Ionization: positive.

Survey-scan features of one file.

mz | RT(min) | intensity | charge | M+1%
509.343 | 0.75 | 5.3e4 | - | -
524.332 | 0.75 | 4.9e4 | - | -
525.285 | 0.75 | 4.8e4 | - | -
523.599 | 0.76 | 1.8e5 | - | -
531.889 | 0.76 | 1.3e5 | - | -
503.334 | 0.76 | 8.9e4 | - | -
545.323 | 0.76 | 7.7e4 | - | -
535.399 | 0.76 | 7.6e4 | - | -
547.210 | 0.76 | 7.5e4 | - | -
511.340 | 0.76 | 6.9e4 | - | -
531.483 | 0.77 | 1.1e5 | - | -
508.405 | 0.77 | 7.4e4 | - | -
508.581 | 0.77 | 5.9e4 | - | -
542.429 | 0.77 | 5.7e4 | - | -
521.344 | 0.77 | 4.9e4 | - | -
504.322 | 0.78 | 2.4e5 | - | -
548.234 | 0.78 | 1.3e5 | - | -
513.507 | 0.78 | 1.1e5 | - | -
518.320 | 0.78 | 8.9e4 | - | -
514.359 | 0.78 | 8.9e4 | - | -
509.382 | 0.78 | 6.9e4 | - | -
505.351 | 0.78 | 4.8e4 | - | -
506.360 | 0.79 | 3.6e5 | - | -
520.508 | 0.79 | 2.3e5 | - | -
534.886 | 0.79 | 1.8e5 | - | -
531.512 | 0.79 | 1.3e5 | - | -
523.524 | 0.79 | 1.0e5 | - | -
538.397 | 0.79 | 8.5e4 | - | -
503.246 | 0.79 | 8.0e4 | - | -
535.920 | 0.79 | 6.0e4 | - | -
510.559 | 0.79 | 5.6e4 | - | -
533.383 | 0.79 | 5.5e4 | - | -
520.444 | 0.80 | 3.7e5 | - | -
536.513 | 0.80 | 2.7e5 | - | -
529.496 | 0.80 | 2.5e5 | 1 | 33
529.388 | 0.80 | 1.3e5 | - | -
534.422 | 0.80 | 1.2e5 | 2 | 38
523.219 | 0.80 | 6.9e4 | - | -
516.483 | 0.80 | 6.2e4 | - | -
515.444 | 0.80 | 6.2e4 | - | -
530.428 | 0.80 | 5.7e4 | - | -
518.494 | 0.80 | 4.4e4 | - | -
524.475 | 0.82 | 6.6e6 | - | -
522.460 | 0.82 | 2.4e6 | - | -
541.388 | 0.82 | 1.1e6 | - | -
546.424 | 0.82 | 4.6e5 | - | -
531.405 | 0.82 | 3.4e5 | - | -
505.424 | 0.82 | 2.6e5 | - | -
526.483 | 0.82 | 2.3e5 | - | -
510.282 | 0.82 | 2.0e5 | - | -
539.883 | 0.82 | 1.7e5 | - | -
549.430 | 0.82 | 1.3e5 | - | -
547.544 | 0.82 | 1.3e5 | - | -
548.541 | 0.82 | 1.2e5 | - | -
523.360 | 0.82 | 1.1e5 | - | -
530.981 | 0.82 | 8.3e4 | - | -
513.393 | 0.82 | 8.2e4 | - | -
527.409 | 0.82 | 7.8e4 | - | -
517.496 | 0.82 | 7.2e4 | - | -
533.493 | 0.82 | 6.1e4 | - | -
501.355 | 0.82 | 6.0e4 | - | -
538.911 | 0.82 | 4.8e4 | - | -
537.488 | 0.83 | 4.1e6 | 1 | 38
510.460 | 0.83 | 4.3e5 | 1 | 17
505.329 | 0.83 | 7.2e4 | - | -
540.338 | 0.83 | 6.7e4 | - | -
502.498 | 0.83 | 6.3e4 | - | -
508.375 | 0.83 | 6.0e4 | - | -
521.414 | 0.84 | 1.6e5 | - | -
502.329 | 0.84 | 1.5e5 | - | -
507.365 | 0.84 | 1.3e5 | - | -
522.035 | 0.84 | 1.1e5 | - | -
526.376 | 0.84 | 7.6e4 | - | -
548.434 | 0.84 | 6.6e4 | - | -
549.487 | 0.85 | 2.7e7 | - | -
523.472 | 0.85 | 1.8e7 | - | -
545.456 | 0.85 | 7.7e6 | 1 | 37
519.404 | 0.85 | 2.4e6 | - | -
517.425 | 0.85 | 1.4e6 | - | -
525.479 | 0.85 | 1.3e6 | - | -
545.420 | 0.85 | 1.3e6 | - | -
536.475 | 0.85 | 6.8e5 | - | -
533.419 | 0.85 | 3.1e5 | - | -
531.440 | 0.85 | 2.6e5 | 1 | 49
518.394 | 0.85 | 2.6e5 | - | -
544.408 | 0.85 | 2.0e5 | - | -
500.454 | 0.85 | 1.4e5 | - | -
538.591 | 0.85 | 1.1e5 | - | -
535.218 | 0.85 | 8.7e4 | - | -
534.388 | 0.85 | 4.8e4 | - | -
559.474 | 0.89 | 6.8e5 | - | -
564.537 | 0.89 | 1.8e5 | - | -
552.376 | 0.90 | 1.7e5 | - | -
594.601 | 0.90 | 1.6e5 | - | -
569.514 | 0.91 | 1.8e5 | - | -
584.524 | 0.92 | 1.8e5 | - | -
564.506 | 0.94 | 1.2e6 | - | -
596.597 | 0.94 | 2.7e5 | - | -
561.559 | 0.94 | 1.5e5 | - | -
561.449 | 0.95 | 3.1e5 | - | -
594.459 | 0.95 | 2.7e5 | - | -
557.527 | 0.95 | 2.4e5 | - | -
581.541 | 0.96 | 6.4e5 | - | -
558.508 | 0.96 | 3.6e5 | - | -
552.332 | 0.96 | 2.9e5 | - | -
556.442 | 0.96 | 2.1e5 | - | -
593.546 | 0.96 | 1.9e5 | - | -
565.519 | 0.97 | 2.1e6 | 1 | 43
561.523 | 0.97 | 4.2e5 | - | -
561.311 | 0.97 | 3.8e5 | - | -
585.486 | 0.97 | 3.8e5 | 1 | 46
590.521 | 0.97 | 3.7e5 | - | -
568.567 | 0.97 | 2.7e5 | - | -
580.442 | 0.97 | 2.2e5 | - | -
561.398 | 0.97 | 1.9e5 | - | -
551.503 | 0.98 | 4.9e7 | 1 | 41
595.471 | 0.98 | 3.2e6 | - | -
597.487 | 0.98 | 2.8e6 | 1 | 36
591.531 | 0.98 | 1.2e6 | 1 | 35
569.456 | 0.98 | 7.0e5 | 1 | 46
588.470 | 0.98 | 5.9e5 | - | -
587.501 | 0.98 | 5.9e5 | - | -
561.375 | 0.98 | 3.4e5 | - | -
567.440 | 0.98 | 2.4e5 | - | -
568.332 | 0.98 | 1.9e5 | - | -
577.518 | 0.99 | 6.7e7 | 1 | 41
573.487 | 0.99 | 3.2e7 | 1 | 40
575.503 | 0.99 | 2.1e7 | 1 | 41
571.471 | 0.99 | 5.8e6 | - | -
599.503 | 0.99 | 5.1e6 | - | -
563.464 | 0.99 | 2.9e6 | 1 | 39
586.540 | 0.99 | 2.6e6 | - | -
565.566 | 0.99 | 2.1e6 | - | -
589.480 | 0.99 | 1.7e6 | 1 | 41
593.502 | 0.99 | 1.6e6 | 1 | 19
588.551 | 0.99 | 1.1e6 | - | -
590.426 | 0.99 | 4.3e5 | - | -
559.436 | 0.99 | 4.0e5 | 1 | 47
560.475 | 0.99 | 2.6e5 | - | -
560.301 | 0.99 | 2.3e5 | - | -
575.260 | 0.99 | 2.3e5 | - | -
559.292 | 0.99 | 2.2e5 | - | -
560.869 | 0.99 | 2.2e5 | - | -
563.205 | 0.99 | 1.7e5 | - | -
550.628 | 0.99 | 1.6e5 | - | -
563.503 | 1.01 | 2.9e6 | - | -
580.537 | 1.01 | 2.8e6 | - | -
579.439 | 1.01 | 5.6e5 | - | -
567.525 | 1.01 | 2.3e5 | - | -
572.344 | 1.01 | 1.7e5 | - | -
626.569 | 1.04 | 4.8e5 | - | -
635.286 | 1.04 | 4.2e5 | - | -
619.882 | 1.04 | 3.4e5 | - | -
636.629 | 1.04 | 2.9e5 | - | -
636.555 | 1.04 | 2.4e5 | - | -
639.657 | 1.04 | 2.1e5 | - | -
612.182 | 1.04 | 2.0e5 | - | -
620.476 | 1.04 | 1.4e5 | - | -
606.617 | 1.04 | 1.3e5 | - | -
634.487 | 1.05 | 3.5e6 | - | -
607.390 | 1.05 | 1.3e6 | - | -
603.461 | 1.05 | 8.2e5 | - | -
641.511 | 1.05 | 8.1e5 | - | -
624.628 | 1.05 | 6.1e5 | - | -
630.552 | 1.05 | 5.4e5 | - | -
625.446 | 1.05 | 4.6e5 | - | -
621.396 | 1.05 | 3.2e5 | 1 | 40
638.571 | 1.05 | 2.8e5 | - | -
630.452 | 1.05 | 2.5e5 | - | -
619.564 | 1.05 | 1.7e5 | - | -
614.520 | 1.05 | 1.6e5 | - | -
619.915 | 1.05 | 1.5e5 | - | -
631.113 | 1.05 | 1.4e5 | - | -
635.501 | 1.07 | 2.3e6 | - | -
622.489 | 1.07 | 5.2e5 | - | -
644.595 | 1.07 | 3.1e5 | - | -
637.830 | 1.07 | 1.9e5 | - | -
629.510 | 1.07 | 1.7e5 | - | -
609.399 | 1.07 | 1.7e5 | - | -
642.563 | 1.07 | 1.5e5 | - | -
644.629 | 1.07 | 1.3e5 | - | -
623.430 | 1.07 | 1.2e5 | - | -
614.530 | 1.07 | 1.2e5 | - | -
620.530 | 1.08 | 3.6e6 | - | -
642.618 | 1.08 | 3.2e5 | - | -
605.602 | 1.08 | 3.2e5 | - | -
614.839 | 1.08 | 1.8e5 | - | -
609.264 | 1.08 | 1.2e5 | - | -
610.450 | 1.09 | 9.6e5 | - | -
639.496 | 1.09 | 7.0e5 | 1 | 46
647.500 | 1.09 | 3.8e5 | - | -
632.495 | 1.09 | 3.4e5 | - | -
648.629 | 1.09 | 2.8e5 | - | -
637.508 | 1.09 | 2.5e5 | - | -
644.495 | 1.09 | 2.4e5 | - | -
602.453 | 1.09 | 1.6e5 | - | -
627.493 | 1.09 | 1.5e5 | - | -
616.533 | 1.09 | 1.1e5 | - | -
626.368 | 1.09 | 1.0e5 | - | -
640.584 | 1.10 | 9.2e5 | - | -
643.526 | 1.10 | 8.4e5 | 1 | 38
611.184 | 1.10 | 2.6e5 | - | -
603.315 | 1.10 | 2.3e5 | - | -
634.642 | 1.10 | 2.2e5 | - | -
615.887 | 1.10 | 2.1e5 | - | -
617.447 | 1.10 | 2.0e5 | - | -
620.290 | 1.10 | 1.5e5 | - | -
619.620 | 1.11 | 4.4e5 | - | -
632.529 | 1.11 | 3.6e5 | - | -
637.557 | 1.11 | 1.4e5 | - | -
626.520 | 1.12 | 1.1e6 | - | -
631.464 | 1.12 | 1.1e6 | 1 | 42
621.448 | 1.12 | 4.7e5 | - | -
645.447 | 1.12 | 3.8e5 | - | -
624.556 | 1.12 | 1.8e5 | - | -
628.499 | 1.12 | 1.7e5 | - | -
639.529 | 1.12 | 1.3e5 | - | -
605.549 | 1.14 | 1.6e7 | - | -
602.522 | 1.14 | 1.2e7 | - | -
612.555 | 1.14 | 7.8e6 | 1 | 42
645.539 | 1.14 | 2.3e6 | - | -
609.449 | 1.14 | 2.2e6 | - | -
621.485 | 1.14 | 1.3e6 | - | -
634.452 | 1.14 | 8.5e5 | - | -
648.462 | 1.14 | 7.4e5 | - | -
606.515 | 1.14 | 6.7e5 | - | -
608.394 | 1.14 | 6.0e5 | - | -
606.480 | 1.14 | 4.1e5 | - | -
637.478 | 1.14 | 3.9e5 | 1 | 41
610.183 | 1.14 | 3.8e5 | - | -
601.447 | 1.14 | 3.8e5 | - | -
642.514 | 1.14 | 3.4e5 | - | -
639.406 | 1.14 | 3.0e5 | - | -
628.464 | 1.14 | 2.6e5 | - | -
646.647 | 1.14 | 1.7e5 | - | -
647.340 | 1.14 | 1.7e5 | - | -
636.287 | 1.14 | 1.6e5 | - | -
608.634 | 1.14 | 1.4e5 | - | -
615.496 | 1.15 | 5.9e6 | - | -
623.502 | 1.15 | 1.7e6 | - | -
610.540 | 1.15 | 1.3e6 | 1 | 42
630.618 | 1.15 | 1.0e6 | - | -
631.561 | 1.15 | 8.1e5 | - | -
633.636 | 1.15 | 7.6e5 | - | -
609.528 | 1.15 | 2.8e5 | - | -
643.618 | 1.15 | 2.1e5 | - | -
649.516 | 1.15 | 2.1e5 | - | -
611.572 | 1.15 | 1.7e5 | - | -
646.612 | 1.15 | 1.6e5 | - | -
611.499 | 1.15 | 1.6e5 | - | -
608.441 | 1.15 | 1.5e5 | - | -
647.576 | 1.16 | 1.9e6 | 1 | 47
627.348 | 1.16 | 4.0e5 | 1 | 53
630.510 | 1.16 | 1.4e5 | - | -
614.876 | 1.16 | 8.0e4 | - | -
605.452 | 1.17 | 5.2e5 | - | -
635.457 | 1.17 | 2.6e5 | - | -
617.456 | 1.17 | 2.2e5 | - | -
622.616 | 1.17 | 2.0e5 | - | -
614.622 | 1.17 | 1.8e5 | - | -
609.570 | 1.17 | 1.4e5 | - | -
648.499 | 1.18 | 3.2e5 | - | -
613.516 | 1.18 | 3.1e5 | - | -
617.579 | 1.18 | 3.0e5 | 1 | 48
634.543 | 1.18 | 1.6e5 | - | -
636.598 | 1.18 | 1.2e5 | - | -
660.526 | 1.22 | 1.7e5 | - | -
672.497 | 1.22 | 8.8e4 | - | -
686.509 | 1.22 | 6.0e4 | - | -
665.311 | 1.22 | 5.4e4 | - | -
663.539 | 1.23 | 1.4e5 | - | -
664.317 | 1.23 | 8.1e4 | - | -
659.615 | 1.24 | 1.4e5 | - | -
667.524 | 1.24 | 6.8e4 | - | -
691.368 | 1.24 | 6.5e4 | - | -
652.412 | 1.24 | 5.3e4 | - | -
668.625 | 1.26 | 6.3e5 | - | -
669.557 | 1.26 | 5.7e5 | - | -
663.571 | 1.26 | 2.0e5 | - | -
685.202 | 1.26 | 1.3e5 | - | -
696.576 | 1.26 | 5.6e4 | - | -
676.679 | 1.26 | 5.0e4 | - | -
652.260 | 1.26 | 4.9e4 | - | -
679.478 | 1.27 | 2.1e5 | - | -
661.510 | 1.27 | 1.7e5 | - | -
658.512 | 1.27 | 1.5e5 | - | -
662.614 | 1.27 | 5.7e4 | - | -
655.602 | 1.27 | 4.3e4 | - | -
686.555 | 1.28 | 1.6e6 | - | -
656.468 | 1.28 | 2.4e5 | 1 | 49
663.541 | 1.28 | 1.6e5 | - | -
695.518 | 1.28 | 1.5e5 | - | -
695.282 | 1.28 | 8.2e4 | - | -
665.509 | 1.28 | 5.3e4 | - | -
684.202 | 1.29 | 1.9e5 | - | -
691.572 | 1.29 | 1.9e5 | - | -
657.380 | 1.29 | 9.6e4 | - | -
664.573 | 1.29 | 9.4e4 | - | -
652.657 | 1.29 | 7.6e4 | - | -
667.687 | 1.29 | 7.0e4 | - | -
670.447 | 1.29 | 6.9e4 | - | -
665.861 | 1.29 | 6.3e4 | - | -
667.562 | 1.29 | 5.4e4 | - | -
687.201 | 1.29 | 5.4e4 | - | -
658.613 | 1.30 | 3.4e5 | - | -
683.598 | 1.30 | 1.8e5 | - | -
675.500 | 1.30 | 9.7e4 | - | -
679.621 | 1.30 | 6.6e4 | - | -
659.568 | 1.30 | 5.7e4 | - | -
697.366 | 1.30 | 4.8e4 | - | -
651.607 | 1.30 | 4.5e4 | - | -
668.493 | 1.31 | 4.3e5 | - | -
699.408 | 1.31 | 3.4e5 | - | -
664.524 | 1.31 | 2.0e5 | - | -
669.483 | 1.31 | 1.9e5 | - | -
654.565 | 1.31 | 1.7e5 | - | -
662.513 | 1.31 | 1.5e5 | - | -
683.533 | 1.31 | 1.1e5 | - | -
677.557 | 1.31 | 9.5e4 | - | -
653.283 | 1.31 | 8.9e4 | - | -
660.569 | 1.31 | 7.6e4 | - | -
665.605 | 1.31 | 6.6e4 | - | -
679.434 | 1.31 | 6.6e4 | - | -
663.453 | 1.33 | 7.4e6 | - | -
672.576 | 1.33 | 7.0e6 | - | -
687.566 | 1.33 | 4.5e6 | - | -
676.524 | 1.33 | 1.0e6 | - | -
698.509 | 1.33 | 7.3e5 | - | -
655.464 | 1.33 | 6.1e5 | - | -
690.540 | 1.33 | 5.3e5 | - | -
662.544 | 1.33 | 3.3e5 | - | -
694.463 | 1.33 | 2.9e5 | - | -
652.598 | 1.33 | 2.1e5 | - | -
671.605 | 1.33 | 2.0e5 | - | -
651.533 | 1.33 | 1.8e5 | 1 | 54
653.474 | 1.33 | 1.8e5 | 1 | 42
670.480 | 1.33 | 1.6e5 | - | -
683.461 | 1.33 | 1.5e5 | - | -
698.606 | 1.33 | 1.4e5 | - | -
661.612 | 1.33 | 1.2e5 | - | -
678.616 | 1.33 | 9.2e4 | - | -
664.630 | 1.33 | 8.9e4 | - | -
677.642 | 1.33 | 8.2e4 | - | -
671.441 | 1.33 | 6.6e4 | - | -
689.418 | 1.33 | 6.0e4 | - | -
670.638 | 1.33 | 5.4e4 | - | -
666.617 | 1.34 | 4.0e6 | 1 | 49
690.564 | 1.34 | 9.4e5 | - | -
684.500 | 1.34 | 7.5e5 | - | -
656.582 | 1.34 | 6.4e5 | - | -
678.477 | 1.34 | 4.7e5 | - | -
677.510 | 1.34 | 2.4e5 | - | -
678.510 | 1.34 | 2.3e5 | 1 | 42
650.644 | 1.34 | 2.0e5 | 1 | 54
680.632 | 1.34 | 1.7e5 | - | -
651.256 | 1.34 | 1.6e5 | - | -
655.566 | 1.34 | 1.4e5 | - | -
653.549 | 1.34 | 1.0e5 | - | -
650.835 | 1.34 | 8.6e4 | - | -
680.582 | 1.34 | 7.3e4 | - | -
661.331 | 1.34 | 6.8e4 | - | -
673.339 | 1.34 | 6.7e4 | - | -
689.640 | 1.34 | 5.2e4 | - | -
667.487 | 1.35 | 1.3e6 | - | -
684.612 | 1.35 | 3.7e5 | - | -
656.385 | 1.35 | 2.8e5 | - | -
673.499 | 1.35 | 2.1e5 | - | -
668.439 | 1.35 | 6.0e4 | - | -
680.313 | 1.35 | 5.7e4 | - | -
654.424 | 1.35 | 5.2e4 | - | -
728.517 | 1.39 | 1.1e6 | 1 | 41
703.413 | 1.39 | 3.4e5 | - | -
713.568 | 1.39 | 2.4e5 | - | -
718.254 | 1.39 | 2.3e5 | - | -
722.551 | 1.40 | 5.0e5 | - | -
714.483 | 1.40 | 2.9e5 | - | -
741.598 | 1.40 | 2.5e5 | - | -
718.541 | 1.40 | 1.4e5 | - | -
713.532 | 1.41 | 3.1e5 | - | -
713.648 | 1.41 | 2.7e5 | - | -
748.537 | 1.41 | 2.6e5 | - | -
708.614 | 1.41 | 2.4e5 | - | -
709.449 | 1.41 | 2.1e5 | - | -
727.566 | 1.42 | 2.4e6 | - | -
745.629 | 1.42 | 9.4e5 | - | -
738.540 | 1.42 | 5.4e5 | - | -
730.514 | 1.42 | 4.5e5 | - | -
714.540 | 1.43 | 2.8e6 | - | -
741.529 | 1.43 | 2.2e6 | - | -
715.584 | 1.43 | 8.0e5 | 1 | 36
707.498 | 1.43 | 3.7e5 | - | -
736.616 | 1.43 | 2.8e5 | - | -
747.331 | 1.43 | 2.5e5 | - | -
740.594 | 1.43 | 2.1e5 | - | -
749.587 | 1.45 | 1.4e6 | - | -
713.451 | 1.45 | 7.7e5 | - | -
710.628 | 1.45 | 4.6e5 | - | -
700.482 | 1.45 | 1.6e5 | - | -
711.540 | 1.46 | 1.8e6 | - | -
724.526 | 1.46 | 6.8e5 | - | -
